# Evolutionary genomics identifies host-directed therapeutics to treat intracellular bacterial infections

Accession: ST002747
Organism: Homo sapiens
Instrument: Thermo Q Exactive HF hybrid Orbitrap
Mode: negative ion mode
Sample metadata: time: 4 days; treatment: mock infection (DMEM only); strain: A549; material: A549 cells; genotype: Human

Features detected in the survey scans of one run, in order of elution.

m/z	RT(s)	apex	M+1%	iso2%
224.8034	77	3.3e5	-	-
281.9513	77	3.0e5	-	-
77.7926	77	3.0e5	-	-
339.8363	77	2.3e5	-	-
165.1283	77	2.2e5	-	-
457.0991	77	1.9e5	-	-
151.0400	77	1.8e5	-	-
241.1445	77	1.5e5	-	-
276.9917	77	1.5e5	-	-
264.9914	77	1.2e5	-	-
405.0170	77	1.0e5	-	-
353.2336	77	4.4e5	-	-
115.0400	77	3.6e5	-	-
341.0852	77	2.2e5	-	-
77.7940	77	2.1e5	-	-
269.1394	77	1.2e5	-	-
273.8271	78	4.7e5	-	-
351.8435	78	4.5e5	-	-
183.0122	78	3.5e5	-	-
275.8239	78	3.2e5	-	-
75.0087	78	3.0e5	-	-
637.3607	78	2.9e5	-	-
326.9030	79	3.7e5	-	-
215.1287	79	6.7e5	-	-
264.9341	79	6.2e5	-	-
152.9780	79	5.7e5	-	-
309.9007	79	5.2e5	-	-
393.8933	79	5.0e5	-	-
425.1616	79	9.3e5	-	-
180.9729	79	8.0e5	-	-
447.1435	79	5.8e5	-	-
258.9157	79	4.7e5	-	-
411.1458	79	4.7e5	-	-
609.3288	79	3.8e5	-	-
384.9354	80	8.5e5	-	-
433.1275	80	7.0e5	-	-
318.8713	80	5.6e5	-	-
337.1844	80	2.6e5	-	-
238.8582	80	7.8e5	-	-
240.8553	80	5.7e5	-	-
299.9189	81	5.4e5	-	-
176.9980	81	3.5e5	-	-
301.1591	81	2.1e5	-	-
251.0959	81	1.2e6	-	-
323.1686	81	4.4e5	-	-
187.8609	81	3.7e5	-	-
115.9205	81	2.3e5	-	-
319.1949	81	2.1e5	-	-
170.9441	81	1.7e5	-	-
193.0869	81	1.4e5	-	-
259.8161	81	1.1e5	-	-
131.0713	81	1.1e6	-	-
228.1604	81	9.6e5	-	-
309.1528	81	5.2e5	-	-
113.0604	81	4.8e5	-	-
304.0835	81	2.6e5	-	-
227.0924	81	1.7e5	-	-
144.9233	81	1.7e5	-	-
127.0400	81	1.4e5	-	-
152.9862	82	7.5e5	-	-
201.8020	82	4.5e5	-	-
321.1740	82	3.5e5	-	-
295.1373	82	3.2e5	-	-
99.0451	82	2.2e5	-	-
185.1182	82	2.1e5	-	-
193.8154	82	1.9e5	-	-
132.8677	82	1.8e5	-	-
134.8649	82	1.5e5	-	-
211.0975	82	1.2e5	-	-
271.1913	82	1.1e5	-	-
215.0924	82	6.7e5	-	-
465.2107	82	5.0e5	-	-
125.0971	82	2.5e5	-	-
179.0349	82	2.4e5	-	-
273.1346	82	2.2e5	-	-
231.1602	82	1.6e5	-	-
269.1394	82	1.6e5	-	-
415.2636	82	1.3e5	-	-
269.1758	82	1.3e5	-	-
185.0819	83	6.8e5	14	-
214.1448	83	6.0e5	-	-
85.0295	83	4.5e5	-	-
117.0556	83	4.4e5	-	-
243.1237	83	4.4e5	-	-
125.0243	83	4.3e5	-	-
199.0975	83	4.1e5	-	-
164.0353	83	4.0e5	-	-
201.0768	83	3.9e5	-	-
138.0560	83	3.6e5	-	-
229.1080	83	3.6e5	-	-
357.0109	83	3.5e5	-	-
169.0666	83	2.8e5	-	-
257.1395	83	2.6e5	-	-
241.1082	83	2.5e5	-	-
191.0136	83	2.1e5	-	-
341.1792	83	1.9e5	-	-
221.0816	83	1.6e5	-	-
259.1187	83	1.6e5	-	-
213.0782	83	1.4e5	-	-
271.1187	83	1.3e5	-	-
255.1237	83	1.3e5	-	-
263.1322	83	1.2e5	-	-
273.1710	83	1.2e5	-	-
111.0815	83	1.2e5	-	-
165.0194	83	1.2e5	-	-
169.0870	83	1.1e5	-	-
245.0966	83	1.1e5	-	-
327.1812	83	1.1e5	-	-
301.1293	83	1.0e5	-	-
399.0097	83	9.9e4	-	-
159.0662	83	1.1e6	7	-
127.0012	83	7.8e5	-	-
321.0914	83	6.9e5	18	-
328.2317	83	6.9e5	24	-
124.9913	83	6.8e5	-	-
185.0277	83	6.7e5	-	-
143.0712	83	5.7e5	-	-
241.1445	83	5.7e5	-	-
145.0506	83	5.6e5	-	-
115.0763	83	5.4e5	-	-
159.0074	83	5.4e5	-	-
390.2687	83	5.0e5	-	-
229.1444	83	4.9e5	-	-
369.2282	83	4.7e5	19	-
388.2529	83	4.7e5	-	-
371.0595	83	4.3e5	27	-
225.0076	83	4.3e5	-	-
249.1530	83	4.1e5	-	-
199.0070	83	4.0e5	-	-
261.1344	83	3.9e5	-	-
353.2337	83	3.8e5	-	-
227.1289	83	3.6e5	-	-
112.9991	83	3.3e5	-	-
245.1396	83	2.7e5	-	-
203.1288	83	2.6e5	-	-
197.0491	83	2.6e5	-	-
213.1132	83	2.4e5	-	-
247.1187	83	2.4e5	-	-
362.2372	83	2.2e5	-	-
259.1553	83	2.1e5	-	-
142.9960	83	2.1e5	-	-
819.5193	83	2.0e5	-	-
255.0874	83	2.0e5	-	-
200.1292	83	2.0e5	-	-
300.2002	83	1.9e5	-	-
257.1030	83	1.9e5	-	-
332.1463	83	1.9e5	-	-
745.5039	83	1.8e5	-	-
283.1551	83	1.8e5	-	-
342.2474	83	1.8e5	-	-
155.0713	83	1.8e5	-	-
747.5188	83	1.8e5	-	-
96.9601	83	1.7e5	-	-
71.0138	83	1.6e5	-	-
157.0869	83	1.6e5	-	-
314.2161	83	1.6e5	-	-
513.0194	83	1.6e5	-	-
199.0611	83	1.5e5	-	-
197.0818	83	1.4e5	-	-
217.1081	83	1.4e5	-	-
253.0751	83	1.4e5	-	-
301.1665	83	1.4e5	-	-
285.1707	83	1.3e5	-	-
245.1029	83	1.3e5	-	-
287.1140	83	1.3e5	-	-
217.1444	83	1.3e5	-	-
297.1707	83	1.3e5	-	-
349.0127	83	1.3e5	-	-
317.0060	83	1.2e5	-	-
208.1012	83	1.2e5	-	-
356.2633	83	1.2e5	-	-
303.1376	83	1.2e5	-	-
355.2495	83	1.2e5	-	-
773.5344	83	1.1e5	-	-
275.1502	83	1.0e5	-	-
259.0823	83	1.0e5	-	-
165.0556	83	1.0e5	-	-
281.1759	83	1.0e5	-	-
287.1867	83	1.0e5	-	-
289.1293	83	9.9e4	-	-
172.0979	84	6.5e5	-	-
95.0251	84	5.7e5	-	-
333.1125	84	5.1e5	-	-
258.1533	84	5.1e5	-	-
502.2521	84	4.4e5	-	-
269.1313	84	4.0e5	-	-
332.1739	84	2.8e5	-	-
141.0167	84	2.7e5	-	-
201.0881	84	2.4e5	-	-
376.1726	84	2.2e5	-	-
279.0808	84	2.2e5	-	-
286.1847	84	2.1e5	-	-
325.1662	84	2.1e5	-	-
291.1198	84	2.0e5	-	-
447.1060	84	1.9e5	-	-
481.0132	84	1.5e5	-	-
233.1030	84	1.3e5	-	-
463.0224	84	1.1e5	-	-
417.0002	84	1.1e5	-	-
431.0159	84	1.0e5	-	-
244.1376	84	3.6e5	-	-
116.0538	84	2.6e5	-	-
318.0467	84	2.5e5	-	-
444.1599	84	1.7e5	-	-
277.1225	84	1.6e5	-	-
277.1040	84	1.6e5	-	-
776.5455	84	1.2e6	42	15
804.5765	84	7.8e5	46	12
802.5611	84	7.3e5	43	-
774.5302	84	4.1e5	51	-
830.5930	84	2.6e5	56	25
345.0916	84	1.6e5	-	-
828.5766	84	1.3e5	-	-
391.1159	84	1.3e5	-	-
800.5459	84	1.3e5	-	-
248.0799	84	1.0e5	-	-
147.0642	85	2.7e5	-	-
748.5144	85	2.3e5	42	-
750.5292	85	2.0e5	36	-
90.9876	85	2.4e5	-	-
762.5660	85	1.3e5	57	-
447.1345	85	1.1e5	-	-
98.0247	87	3.6e5	-	-
113.0083	87	3.1e5	-	-
112.9644	87	2.7e5	-	-
112.9883	87	2.7e5	-	-
112.9911	87	1.2e5	-	-
94.9950	87	1.1e6	-	-
136.8630	87	2.1e5	-	-
109.0105	87	1.1e5	-	-
132.8678	88	8.5e5	-	-
82.9542	88	7.9e5	-	-
134.8651	88	6.3e5	-	-
84.9512	88	3.4e5	-	-
92.9957	88	1.6e5	-	-
112.9819	88	1.3e5	-	-
163.0400	88	1.1e5	-	-
128.8780	88	1.0e5	-	-
231.9316	88	1.0e6	-	-
180.8996	88	4.1e5	-	-
102.9487	88	3.0e5	-	-
170.8707	88	3.0e5	-	-
336.8587	88	2.2e5	-	-
172.8677	88	2.2e5	-	-
291.0074	88	2.1e5	-	-
117.0192	88	2.0e5	-	-
259.0010	88	1.9e5	-	-
136.9097	88	1.8e5	-	-
126.8808	88	1.7e5	-	-
182.8965	88	1.5e5	-	-
112.9811	88	1.4e5	-	-
273.0168	88	1.3e5	-	-
187.9417	88	1.2e5	-	-
232.9312	88	1.1e5	-	-
355.0198	88	1.0e5	-	-
258.9158	88	1.7e5	-	-
240.9108	88	1.4e5	-	-
189.9315	88	1.3e5	-	-
144.9432	88	1.1e5	-	-
188.9330	89	2.1e5	-	-
68.9957	90	9.6e5	-	-
140.9860	90	2.5e5	-	-
216.9804	90	1.6e5	-	-
185.0429	91	1.9e5	-	-
299.9190	91	1.1e5	-	-
97.0659	91	8.0e5	-	-
155.0350	91	1.2e5	-	-
242.9282	91	1.0e5	-	-
83.0363	92	2.0e5	-	-
134.0471	92	1.6e5	-	-
271.1664	93	2.1e5	-	-
101.0244	93	4.4e5	-	-
71.0138	94	7.6e5	-	-
205.8396	94	1.8e5	-	-
100.9336	94	6.4e5	-	-
116.9285	94	5.4e5	-	-
143.0349	94	2.6e5	-	-
207.8367	94	1.7e5	-	-
173.9261	94	1.6e5	-	-
99.9258	94	1.2e5	-	-
99.0451	95	1.7e5	-	-
68.9957	96	6.9e5	-	-
83.0251	96	2.3e5	-	-
102.9568	97	1.8e5	-	-
166.8331	97	9.9e4	-	-
257.8192	97	1.1e6	-	-
255.8222	97	1.1e6	-	-
259.8161	97	3.9e5	-	-
145.0505	97	3.8e5	8	-
94.9251	97	1.3e5	-	-
126.8808	97	1.2e5	-	-
68.9957	97	7.1e5	-	-
158.8466	97	2.0e5	-	-
121.0294	98	9.5e5	7	-
164.8360	98	9.2e5	-	-
92.9280	98	1.9e5	-	-
221.9028	99	1.3e5	-	-
325.8612	99	1.0e5	-	-
93.0458	101	3.2e5	-	-
91.0204	101	1.7e5	-	-
61.9882	102	1.1e6	-	-
181.0480	102	1.1e5	-	-
84.9512	102	5.7e5	-	-
215.0924	102	1.1e5	-	-
210.0488	102	1.0e5	-	-
289.0395	103	1.9e5	-	-
202.9648	103	1.4e5	-	-
331.0058	103	1.3e5	-	-
209.0455	103	9.7e5	-	-
267.0576	103	6.1e5	10	34
187.0611	103	2.6e5	-	-
90.9873	103	2.1e5	-	-
299.0681	103	2.0e5	-	-
171.0274	103	1.8e5	-	-
245.1029	103	1.8e5	-	-
315.0423	103	1.0e5	-	-
129.0193	104	8.7e5	-	-
68.9957	104	6.6e5	-	-
115.0036	104	5.8e5	-	-
197.0931	104	4.7e5	9	-
201.8020	104	2.7e5	-	-
171.0662	104	2.1e5	-	-
90.9884	104	2.0e5	-	-
91.0205	104	1.5e5	-	-
73.0295	104	1.1e5	-	-
345.0736	104	1.3e5	-	-
316.0584	104	1.6e5	-	-
167.9316	105	1.1e5	-	-
191.8550	106	2.9e5	-	-
166.0508	106	2.9e5	-	-
119.9469	106	1.9e5	-	-
141.8679	106	3.0e5	-	-
185.8656	106	1.8e5	-	-
143.8650	106	1.5e5	-	-
197.8897	106	1.3e5	-	-
117.0191	108	1.8e5	-	-
193.8155	108	1.5e5	-	-
103.9199	109	2.9e5	-	-
112.9629	109	1.4e5	-	-
214.8204	109	1.2e5	-	-
122.8939	110	3.5e5	-	-
241.9726	110	1.4e5	-	-
211.0182	110	1.0e5	-	-
129.9757	110	1.9e5	-	-
91.0193	111	2.4e5	-	-
124.9911	111	1.4e5	-	-
224.9087	111	7.2e5	-	-
207.9185	111	6.7e5	-	-
241.9684	111	4.5e5	-	-
292.8963	111	2.0e5	-	-
278.8649	111	1.4e5	-	-
241.9176	111	1.1e5	-	-
305.0228	111	1.0e5	-	-
241.8279	112	3.3e5	-	-
241.9650	112	2.6e5	-	-
82.9719	112	1.7e5	-	-
103.9199	114	4.4e5	-	-
90.9883	114	2.2e5	-	-
163.9287	114	1.4e5	-	-
91.0196	115	2.3e5	-	-
94.9950	115	1.9e5	-	-
254.1357	117	2.2e5	-	-
175.9811	117	2.1e5	-	-
207.0122	120	1.7e5	-	-
113.0076	120	1.2e5	-	-
241.8267	121	2.7e5	-	-
134.0471	121	1.7e5	-	-
213.8831	121	1.4e5	-	-
214.9379	121	1.4e5	-	-
189.9315	121	1.2e5	-	-
167.9794	121	2.1e5	-	-
384.0894	122	1.2e5	-	-
101.0607	122	1.2e5	-	-
90.9872	123	2.0e5	-	-
61.9798	123	1.1e6	-	-
153.8685	124	1.9e5	-	-
103.9199	124	5.8e5	-	-
212.8846	125	6.2e5	-	-
226.8240	125	5.9e5	-	-
182.0458	125	4.3e5	-	-
241.8305	125	4.2e5	-	-
122.8939	125	3.6e5	-	-
170.8840	125	2.9e5	-	-
90.9877	125	2.2e5	-	-
186.8975	125	1.9e5	-	-
284.8380	125	1.7e5	-	-
136.8916	125	1.7e5	-	-
91.0053	125	1.5e5	-	-
155.8655	125	1.4e5	-	-
220.8345	125	1.3e5	-	-
244.8968	125	1.3e5	-	-
265.9120	125	1.3e5	-	-
252.9162	125	1.1e5	-	-
195.8551	125	1.1e5	-	-
160.8418	125	1.0e5	-	-
116.9208	125	9.9e4	-	-
168.8869	126	8.9e5	-	-
241.9105	126	2.6e5	-	-
282.8410	126	2.5e5	-	-
197.8521	126	1.2e5	-	-
